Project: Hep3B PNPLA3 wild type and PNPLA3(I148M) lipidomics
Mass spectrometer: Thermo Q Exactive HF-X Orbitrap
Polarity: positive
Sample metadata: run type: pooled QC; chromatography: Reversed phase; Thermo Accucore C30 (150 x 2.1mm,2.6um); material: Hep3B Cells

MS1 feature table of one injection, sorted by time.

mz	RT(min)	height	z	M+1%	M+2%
202.1800	0.86	7.4e5	1	15	-
258.1099	0.88	5.8e6	1	17	4
239.1487	0.88	5.2e6	1	11	-
305.1567	0.88	3.1e6	1	13	-
256.1752	0.88	3.0e6	1	10	-
226.9513	0.88	2.3e6	-	-	-
300.2014	0.88	1.6e6	1	14	-
280.0917	0.88	1.2e6	-	-	-
277.1045	0.88	1.1e6	1	13	-
283.1748	0.88	9.5e5	-	-	-
231.1201	0.89	1.9e6	1	10	-
212.1490	0.89	1.6e6	-	-	-
414.3362	0.89	1.6e6	1	30	-
275.1462	0.89	1.2e6	-	-	-
245.0993	0.89	8.2e5	-	-	-
215.0889	0.89	8.2e5	-	-	-
244.1329	0.89	6.8e5	-	-	-
213.1095	0.91	2.7e6	1	10	-
201.1095	0.91	1.6e6	1	12	-
245.1357	0.91	1.2e6	-	-	-
243.1200	0.92	1.3e6	-	-	-
229.1044	0.92	7.7e5	-	-	-
259.1513	0.92	7.2e5	-	-	-
401.3262	0.92	6.1e5	-	-	-
255.1199	0.94	5.6e5	-	-	-
229.1408	0.96	7.7e6	1	11	-
398.3412	0.96	6.2e6	1	29	4
257.1356	0.96	4.6e6	1	13	5
233.0782	0.96	3.5e6	1	12	-
222.1462	0.96	2.6e6	-	-	-
331.2085	0.96	2.5e6	1	14	-
240.1803	0.96	1.6e6	-	-	-
271.1512	0.96	1.5e6	1	13	15
284.2065	0.96	1.3e6	1	11	22
285.1304	0.96	8.9e5	-	-	-
284.1179	0.96	7.4e5	-	-	-
254.1726	0.96	7.0e5	-	-	-
732.5462	0.96	7.0e5	-	-	-
431.2058	0.96	6.9e5	-	-	-
216.1593	0.96	6.9e5	-	-	-
301.1619	0.96	5.7e5	-	-	-
251.1853	0.97	3.2e6	1	15	-
209.2011	0.97	2.9e6	1	16	-
315.1774	0.97	1.7e6	1	18	21
263.2002	0.97	1.6e6	1	20	-
267.1564	0.97	1.4e6	1	13	-
269.1356	0.97	8.9e5	-	-	-
252.1803	0.97	8.7e5	-	-	-
230.1750	0.97	7.6e5	-	-	-
210.1698	0.97	7.3e5	-	-	-
536.2428	0.97	6.3e5	1	33	-
309.1668	0.97	6.1e5	-	-	-
212.1643	0.97	5.9e5	-	-	-
277.1279	0.98	5.7e6	1	15	-
294.1543	0.98	4.1e6	1	12	-
224.1854	0.98	3.2e6	1	10	65
244.1905	0.98	2.3e6	1	16	-
225.1384	0.98	2.1e6	1	21	-
282.2037	0.98	1.8e6	1	10	-
315.0836	0.98	1.6e6	1	16	-
266.1723	0.98	1.2e6	-	-	-
381.3106	0.98	1.0e6	1	21	-
309.2265	0.98	9.7e5	-	-	-
254.1360	0.98	9.0e5	-	-	-
203.0912	0.98	7.8e5	-	-	-
268.2115	0.98	7.2e5	-	-	-
439.3525	0.98	7.2e5	1	36	-
235.1538	0.98	6.4e5	-	-	-
448.2327	0.98	6.3e5	1	30	-
310.2220	0.98	5.8e5	-	-	-
575.2304	0.98	5.8e5	-	-	-
425.3368	0.98	5.6e5	-	-	-
322.1856	1.00	6.9e6	1	13	2
207.1589	1.00	4.7e6	1	10	12
252.2166	1.00	1.7e6	1	13	-
214.1800	1.00	1.2e6	-	-	-
208.1694	1.00	1.2e6	-	-	-
429.1902	1.00	9.7e5	1	23	-
286.2373	1.00	6.9e5	-	-	-
216.1957	1.00	6.9e5	-	-	-
232.1905	1.00	6.3e5	-	-	-
227.1639	1.00	6.1e5	-	-	-
236.1621	1.00	5.6e5	-	-	-
250.1775	1.01	3.0e6	-	-	-
310.2351	1.05	1.7e6	1	22	-
259.1227	1.05	8.5e5	1	29	-
273.0906	1.05	7.4e5	-	-	-
453.3681	1.05	5.7e5	1	45	-
306.2900	1.05	5.6e5	-	-	-
239.1276	1.06	1.1e6	-	-	-
271.2264	1.08	9.7e5	-	-	-
284.1855	1.08	9.0e5	-	-	-
242.2112	1.08	6.1e5	-	-	-
272.2329	1.08	5.8e5	-	-	-
675.3129	1.08	5.7e5	-	-	-
357.9557	1.09	3.0e6	1	14	55
273.2533	1.09	1.5e6	1	19	-
473.2641	1.09	1.1e6	-	-	-
343.2087	1.09	8.5e5	-	-	-
317.1357	1.09	8.3e5	-	-	-
365.3159	1.09	6.1e5	-	-	-
439.1991	1.09	5.7e5	-	-	-
332.2901	1.09	5.6e5	-	-	-
318.1907	1.11	1.2e6	1	21	-
340.2113	1.11	9.4e5	-	-	-
474.2845	1.12	4.2e6	1	27	-
488.2997	1.12	3.7e6	1	31	7
544.3627	1.12	1.6e6	1	37	10
409.3420	1.12	1.3e6	1	27	-
277.2006	1.12	5.6e5	-	-	-
281.1380	1.14	4.5e6	1	17	-
338.2532	1.14	1.9e6	1	17	-
299.1825	1.14	1.7e6	1	18	-
294.2272	1.14	1.3e6	-	-	-
322.2583	1.14	9.9e5	-	-	-
366.2845	1.14	9.2e5	-	-	-
851.3968	1.14	6.9e5	1	42	-
321.2267	1.14	6.7e5	-	-	-
488.2639	1.15	6.6e6	1	32	6
514.3159	1.15	1.8e6	1	41	-
846.4414	1.15	8.2e5	1	47	-
504.2761	1.15	6.8e5	1	34	-
225.1959	1.17	3.3e6	1	17	-
446.2531	1.17	1.8e6	1	31	-
415.1784	1.17	6.0e5	-	-	-
208.0393	1.17	5.7e5	-	-	-
249.2057	1.18	7.2e5	-	-	-
274.2738	1.20	3.2e6	-	-	-
360.1800	1.20	3.0e6	1	24	-
332.1488	1.20	2.4e6	1	19	-
315.1221	1.20	9.8e5	1	19	-
230.1902	1.20	7.8e5	-	-	-
353.0781	1.20	7.5e5	-	-	-
331.2487	1.22	1.3e6	1	27	-
313.3210	1.23	5.7e6	1	22	-
288.2894	1.23	2.6e6	1	19	-
343.2951	1.23	2.0e6	1	23	-
240.2320	1.25	8.9e5	1	19	-
272.2582	1.28	8.2e5	1	15	-
217.1621	1.28	8.0e5	1	15	-
294.2061	1.38	6.3e5	-	-	-
393.3289	1.39	7.4e6	2	54	-
306.2636	1.39	4.2e6	1	19	2
230.2477	1.39	1.5e6	1	19	-
250.1588	1.39	1.2e6	1	24	-
289.2370	1.39	5.7e5	1	20	-
304.2996	1.41	6.6e6	1	22	2
388.2114	1.42	5.9e6	1	24	4
229.6741	1.44	9.1e5	-	-	-
322.2373	1.44	7.4e5	-	-	-
360.1802	1.49	3.7e6	1	21	4
288.2530	1.49	2.6e6	1	19	2
343.1537	1.49	2.5e6	1	21	-
381.1095	1.49	1.1e6	1	23	-
387.1910	1.49	7.5e5	-	-	-
264.1745	1.53	2.3e6	1	23	-
542.3239	1.53	5.6e5	1	28	-
298.2738	1.55	1.5e6	1	21	-
280.2633	1.55	1.4e6	1	22	-
312.2296	1.55	7.8e5	-	-	-
267.1718	1.56	4.1e6	1	15	-
291.2315	1.56	6.7e5	1	20	-
298.3466	1.58	6.1e5	1	27	-
316.3208	1.59	5.9e5	-	-	-
437.3736	1.63	2.2e6	-	-	-
371.3265	1.63	7.4e5	1	24	-
399.2504	1.63	6.8e5	1	22	-
459.3554	1.63	6.4e5	1	30	-
279.1589	1.66	7.4e6	1	18	2
301.1408	1.66	5.3e6	1	18	2
324.2167	1.66	3.1e6	1	19	2
342.1674	1.66	1.2e6	1	20	-
317.1148	1.66	1.2e6	1	17	6
579.2926	1.66	9.5e5	1	34	9
378.3211	1.66	5.8e5	1	21	-
268.2633	1.68	5.8e5	1	18	-
468.3083	1.74	3.2e6	1	23	4
468.3892	1.79	9.8e5	1	27	-
568.3395	1.79	7.4e5	1	36	9
512.4155	1.82	1.3e6	1	30	6
526.2926	1.82	7.4e5	1	27	-
544.3395	1.88	1.6e6	1	32	6
494.3239	1.90	5.7e6	1	25	5
332.3309	1.90	2.1e6	1	23	3
269.2086	1.90	1.1e6	1	15	-
425.2142	1.90	8.2e5	1	22	-
502.2925	1.91	1.4e6	1	33	7
520.3396	1.93	1.1e6	1	31	-
302.2476	1.93	5.6e5	1	25	-
482.3240	2.10	1.9e6	1	26	6
316.2844	2.10	9.3e5	1	20	-
326.3779	2.13	1.7e6	1	22	-
790.5881	2.13	5.7e5	1	46	-
746.5618	2.15	9.0e5	-	-	-
330.3364	2.16	8.3e5	1	24	-
339.2892	2.23	1.3e6	1	24	-
508.3396	2.24	8.2e5	1	27	-
302.3051	2.26	1.6e6	1	21	-
546.3552	2.32	5.9e5	1	37	7
402.3578	2.43	8.6e5	1	24	-
